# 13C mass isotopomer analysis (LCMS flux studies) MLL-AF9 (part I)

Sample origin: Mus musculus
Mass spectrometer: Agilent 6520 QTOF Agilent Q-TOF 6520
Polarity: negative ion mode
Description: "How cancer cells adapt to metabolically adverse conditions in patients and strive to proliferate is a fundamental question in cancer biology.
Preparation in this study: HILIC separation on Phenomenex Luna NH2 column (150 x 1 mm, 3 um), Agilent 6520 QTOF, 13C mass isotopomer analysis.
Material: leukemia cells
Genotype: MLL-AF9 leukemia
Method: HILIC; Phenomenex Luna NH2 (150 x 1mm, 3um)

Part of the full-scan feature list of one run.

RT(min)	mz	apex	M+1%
1.07	401.047	1.7e3	-
1.09	331.099	1.5e3	-
1.11	580.081	1.4e3	-
1.12	658.573	2.3e3	-
1.14	634.507	1.5e3	-
1.16	656.572	2.3e3	-
1.16	504.093	1.4e3	-
1.17	645.451	2.2e3	-
1.19	401.045	1.5e3	27
1.21	673.483	2.2e3	-
1.21	676.497	1.6e3	-
1.21	639.208	1.5e3	-
1.22	326.034	2.2e3	-
1.26	702.531	3.0e3	-
1.26	517.147	1.8e3	-
1.27	703.523	2.0e3	-
1.27	655.540	1.4e3	-
1.29	604.495	1.9e3	-
1.29	672.592	1.9e3	-
1.29	261.054	1.6e3	-
1.29	580.075	1.3e3	-
1.29	674.504	1.3e3	-
1.29	823.629	1.2e3	-
1.31	809.586	1.4e3	34
1.31	676.506	1.4e3	-
1.32	697.173	2.0e3	-
1.32	504.097	1.2e3	-
1.34	822.626	2.7e3	-
1.36	249.030	4.4e3	-
1.36	663.530	1.7e3	-
1.36	605.482	1.6e3	-
1.37	831.283	1.8e3	-
1.37	792.568	1.3e3	-
1.41	671.608	2.4e3	-
1.42	657.532	2.5e3	-
1.44	389.306	1.3e3	-
1.44	816.591	1.3e3	67
1.46	176.044	1.4e3	-
1.46	794.555	1.4e3	-
1.46	667.602	1.3e3	-
1.47	629.497	1.9e3	-
1.47	688.607	1.7e3	-
1.47	634.504	1.4e3	-
1.47	667.597	1.4e3	-
1.49	726.542	3.4e3	59
1.49	677.536	2.6e3	-
1.49	289.058	2.3e3	-
1.49	635.504	1.6e3	-
1.49	674.503	1.6e3	-
1.51	671.266	5.5e3	-
1.51	673.263	2.6e3	-
1.51	652.542	2.6e3	-
1.51	790.589	1.6e3	-
1.52	407.255	5.7e3	-
1.52	445.187	4.8e3	-
1.52	431.297	2.0e3	-
1.54	261.055	1.7e3	-
1.56	306.074	1.9e3	-
1.57	330.081	2.8e3	-
1.57	316.062	2.8e3	-
1.57	276.048	2.2e3	-
1.57	374.138	1.8e3	-
1.57	333.103	1.6e3	-
1.57	319.089	1.3e3	-
1.59	274.051	5.8e3	-
1.59	331.102	5.0e3	-
1.59	329.092	3.9e3	-
1.59	389.123	3.1e3	-
1.59	259.919	2.9e3	-
1.59	390.128	2.9e3	-
1.59	288.066	2.8e3	-
1.59	317.094	2.6e3	-
1.59	162.838	2.5e3	-
1.59	372.134	2.2e3	-
1.59	303.077	2.1e3	-
1.59	160.841	2.0e3	-
1.59	431.172	1.9e3	-
1.59	502.248	1.7e3	-
1.59	425.090	1.7e3	-
1.59	311.910	1.7e3	-
1.59	450.105	1.6e3	-
1.59	339.034	1.6e3	-
1.59	291.098	1.4e3	-
1.59	458.216	1.3e3	-
1.59	215.031	1.3e3	-
1.61	330.918	4.6e3	24
1.61	257.923	3.3e3	-
1.61	314.904	2.2e3	-
1.61	155.911	2.2e3	-
1.61	196.903	1.9e3	-
1.61	486.245	1.9e3	-
1.61	260.919	1.9e3	-
1.61	333.107	1.8e3	-
1.61	415.177	1.6e3	-
1.61	290.070	1.6e3	-
1.61	543.277	1.4e3	-
1.61	304.068	1.4e3	-
1.61	391.124	1.3e3	-
1.62	161.840	2.1e3	-
1.62	356.993	1.8e3	-
1.62	364.886	1.7e3	-
1.62	173.956	1.6e3	-
1.62	209.933	1.6e3	-
1.62	195.032	1.6e3	-
1.62	174.956	1.5e3	-
1.62	304.064	1.4e3	-
1.62	360.138	1.4e3	-
1.62	305.074	1.2e3	-
1.64	312.907	5.3e3	-
1.64	336.897	4.8e3	28
1.64	233.923	4.4e3	-
1.64	487.281	2.9e3	-
1.64	134.890	2.8e3	-
1.64	618.236	2.2e3	-
1.64	157.907	2.1e3	-
1.64	636.243	1.9e3	-
1.64	310.901	1.8e3	-
1.64	489.271	1.7e3	-
1.64	670.227	1.6e3	-
1.64	648.283	1.4e3	56
1.64	198.954	1.4e3	-
1.64	488.260	1.4e3	-
1.64	155.942	1.4e3	-
1.64	527.271	1.3e3	-
1.64	148.862	1.3e3	-
1.66	616.234	5.2e3	-
1.66	634.247	4.0e3	-
1.66	234.921	3.3e3	-
1.66	136.935	3.1e3	-
1.66	470.253	3.1e3	-
1.66	292.889	3.0e3	-
1.66	141.016	2.7e3	-
1.66	192.957	2.5e3	-
1.66	214.914	2.4e3	-
1.66	529.285	2.2e3	-
1.66	159.844	2.1e3	-
1.67	201.024	3.9e3	-
1.67	146.866	3.3e3	-
1.67	144.868	3.1e3	-
1.67	197.807	1.8e3	-
1.69	195.808	1.4e3	-
1.71	538.254	4.9e3	-
1.71	617.238	2.0e3	-
1.71	469.220	1.6e3	-
1.71	500.254	1.4e3	-
1.72	472.250	2.0e3	-
1.74	471.251	3.0e3	-
1.74	648.266	2.3e3	-
1.74	496.258	1.7e3	-
1.74	497.093	1.6e3	-
1.74	488.268	1.4e3	-
1.74	684.243	1.2e3	-
1.76	719.150	5.9e3	69
1.76	645.128	5.2e3	67
1.76	723.593	3.6e3	-
1.76	571.110	3.3e3	49
1.76	621.318	2.6e3	41
1.76	253.093	2.0e3	-
1.76	695.558	1.5e3	-
1.76	649.124	1.3e3	-
1.77	501.262	2.2e3	-
1.77	609.288	2.0e3	-
1.77	503.266	1.7e3	-
1.79	359.121	2.0e3	-
1.79	199.133	1.9e3	-
1.79	444.238	1.5e3	-
1.79	453.171	1.4e3	-
1.81	375.276	3.6e3	-
1.81	369.245	2.3e3	-
1.81	398.280	2.1e3	-
1.81	648.126	2.0e3	-
1.81	461.115	1.7e3	-
1.81	527.284	1.4e3	-
1.81	363.230	1.3e3	-
1.82	437.137	2.1e3	-
1.82	388.287	1.9e3	-
1.82	299.036	1.7e3	-
1.82	665.314	1.3e3	-
1.82	516.288	1.3e3	-
1.84	416.308	5.1e3	-
1.84	607.286	3.3e3	-
1.84	585.341	2.8e3	51
1.84	374.250	2.7e3	-
1.84	381.252	2.0e3	-
1.84	242.175	1.9e3	-
1.84	572.315	1.5e3	-
1.86	437.289	5.1e3	-
1.86	439.282	4.6e3	31
1.86	375.280	3.3e3	-
1.86	463.324	3.3e3	-
1.86	406.300	2.2e3	-
1.86	221.153	2.2e3	-
1.86	571.315	1.6e3	-
1.86	385.257	1.6e3	-
1.86	345.113	1.5e3	-
1.86	675.288	1.3e3	-
1.87	240.059	4.0e3	-
1.87	297.047	3.6e3	-
1.87	343.168	3.4e3	31
1.87	387.274	2.9e3	-
1.87	601.515	2.7e3	-
1.87	241.063	2.3e3	-
1.87	371.277	2.1e3	-
1.87	533.127	2.1e3	37
1.87	475.353	2.0e3	-
1.87	219.174	1.9e3	-
1.87	782.586	1.9e3	-
1.87	724.589	1.7e3	-
1.87	572.108	1.7e3	-
1.87	453.311	1.6e3	-
1.87	412.339	1.6e3	-
1.87	467.167	1.5e3	-
1.87	480.314	1.5e3	-
1.87	324.229	1.4e3	-
1.87	345.065	1.4e3	-
1.87	525.141	1.3e3	-
1.87	599.364	1.3e3	-
1.87	298.047	1.2e3	-
1.89	530.298	4.1e3	41
1.89	519.109	3.6e3	48
1.89	392.287	3.4e3	-
1.89	61.018	3.1e3	-
1.89	461.336	2.7e3	-
1.89	451.313	2.7e3	-
1.89	166.041	2.5e3	-
1.89	91.022	2.3e3	-
1.89	767.544	1.9e3	-
1.89	431.169	1.7e3	-
1.89	553.333	1.4e3	-
1.91	427.301	3.3e3	-
1.91	556.317	2.0e3	55
1.91	297.243	1.9e3	-
1.91	580.350	1.8e3	-
1.91	440.287	1.4e3	-
1.91	461.180	1.4e3	-
1.91	528.286	1.2e3	-
1.91	757.590	1.2e3	-
1.92	314.078	3.7e3	-
1.92	554.337	2.6e3	-
1.92	796.566	1.7e3	-
1.92	460.333	1.5e3	-
1.94	149.009	5.0e3	-
1.94	776.562	4.7e3	58
1.94	766.536	3.8e3	55
1.94	388.292	1.8e3	-
1.94	428.334	1.5e3	-
1.94	516.303	1.3e3	-
1.96	768.553	4.3e3	53
1.96	129.091	1.5e3	-
1.97	830.624	6.0e3	57
1.97	869.676	4.5e3	77
1.97	778.577	4.0e3	48
1.97	459.330	3.5e3	-
1.97	792.567	2.6e3	-
1.97	724.491	2.1e3	90
1.97	475.363	2.1e3	-
1.97	725.513	1.6e3	-
1.97	665.299	1.5e3	-
1.99	600.516	6.0e3	-
1.99	780.569	5.0e3	52
1.99	539.320	4.0e3	44
1.99	804.608	3.4e3	64
1.99	873.701	3.3e3	-
1.99	515.281	3.2e3	-
1.99	401.322	3.0e3	-
1.99	874.686	2.2e3	-
1.99	516.291	2.0e3	-
1.99	436.290	1.7e3	-
1.99	770.591	1.7e3	-
1.99	868.683	1.5e3	-
1.99	443.239	1.3e3	-
2.01	427.351	5.8e3	-
2.01	704.612	5.8e3	-
2.01	533.398	5.1e3	44
2.01	765.398	4.9e3	47
2.01	782.632	4.5e3	54
2.01	461.354	3.4e3	40
2.01	509.357	2.6e3	49
2.01	757.601	2.6e3	58
2.01	479.356	1.9e3	-
2.01	336.326	1.8e3	-
2.01	858.624	1.7e3	61
2.01	373.300	1.5e3	-
2.01	623.572	1.5e3	-
2.01	581.347	1.4e3	-
2.01	718.601	1.3e3	-
2.01	433.140	1.3e3	-
2.02	693.655	5.6e3	-
2.02	810.678	4.5e3	58
2.02	575.449	3.7e3	-
2.02	798.634	3.6e3	54
2.02	729.421	3.5e3	55
2.02	754.562	3.3e3	-
2.02	676.547	3.1e3	-
2.02	823.609	3.1e3	-
2.02	794.558	3.0e3	-
2.02	826.673	2.9e3	-
2.02	477.360	2.9e3	-
2.02	793.305	2.6e3	79
2.02	756.578	2.3e3	-
2.02	311.295	2.3e3	-
2.02	795.594	2.2e3	-
2.02	574.493	2.1e3	-
2.02	816.610	1.9e3	-
2.02	406.305	1.7e3	-
2.02	333.227	1.7e3	-
2.02	429.323	1.6e3	-
2.02	872.664	1.5e3	-
2.04	836.624	3.9e3	57
2.04	809.599	2.9e3	-
2.04	281.247	2.8e3	-
2.04	289.086	2.7e3	-
2.04	711.626	2.5e3	-
2.04	392.273	2.2e3	-
2.04	860.638	2.1e3	56
2.04	489.349	1.6e3	-
2.04	579.360	1.6e3	-
2.04	455.326	1.6e3	-
2.04	828.633	1.6e3	-
2.04	659.375	1.5e3	-
2.04	861.637	1.5e3	-
2.04	618.488	1.5e3	-
2.04	303.232	1.3e3	-
2.04	923.516	1.3e3	-
2.04	227.201	1.3e3	-
2.06	648.629	4.6e3	46
2.06	411.258	4.5e3	-
2.06	711.469	3.2e3	-
2.06	796.573	3.0e3	58
2.06	429.315	1.7e3	-
2.06	515.427	1.6e3	-
2.06	825.616	1.6e3	-
2.06	966.999	1.6e3	-
2.06	569.366	1.5e3	-
2.07	1089.245	2.0e3	92
2.07	697.601	1.3e3	-
2.07	817.613	1.3e3	-
2.09	379.265	6.0e3	-
2.09	822.607	5.4e3	-
2.09	835.626	4.1e3	-
2.09	648.625	4.1e3	-
2.09	704.591	3.7e3	-
2.09	617.486	3.2e3	-
2.09	1091.243	2.6e3	78
2.09	408.279	2.2e3	-
2.09	601.236	1.8e3	-
2.09	825.606	1.6e3	-
2.09	380.263	1.4e3	-
2.11	790.597	5.4e3	54
2.11	634.523	5.1e3	-
2.11	372.302	3.7e3	-
2.11	637.517	3.7e3	-
2.11	466.172	2.7e3	-
2.11	714.627	2.0e3	-
2.11	600.368	1.8e3	-
2.12	896.020	5.3e3	-
2.12	646.606	4.9e3	44
2.12	427.301	3.5e3	-
2.12	636.538	2.8e3	-
2.12	410.275	2.5e3	-
2.12	523.359	1.6e3	-
2.14	381.261	2.7e3	-
2.14	377.295	2.1e3	-
2.14	615.522	1.5e3	-
2.14	612.552	1.4e3	-
2.14	429.307	1.4e3	-
2.16	610.546	1.8e3	-
2.16	614.360	1.7e3	50
2.17	599.367	4.6e3	-
2.17	755.545	2.8e3	-
2.17	277.061	1.8e3	-
2.19	693.645	5.3e3	-
2.19	737.556	2.4e3	-
2.19	698.609	2.1e3	-
2.19	422.796	1.8e3	-
2.19	831.603	1.8e3	-
2.19	438.318	1.6e3	-
2.21	664.561	5.3e3	-
2.21	665.546	5.2e3	-
2.21	211.133	2.5e3	-
2.21	639.543	2.2e3	-
2.21	731.569	2.0e3	-
2.22	756.550	1.8e3	-
2.24	753.555	4.0e3	-
2.24	673.605	3.6e3	-
2.24	711.618	3.5e3	-
2.24	829.573	2.2e3	-
2.24	589.472	1.7e3	-
2.24	475.378	1.6e3	-
2.24	747.374	1.5e3	61
2.26	705.553	4.8e3	-
2.26	709.511	3.7e3	54
2.26	388.831	3.6e3	-
2.26	696.628	2.7e3	-
2.26	695.639	2.6e3	-
2.26	392.826	2.5e3	-
2.26	637.572	2.5e3	-
2.26	590.484	1.6e3	-
2.26	661.349	1.4e3	-
2.27	397.090	4.7e3	-
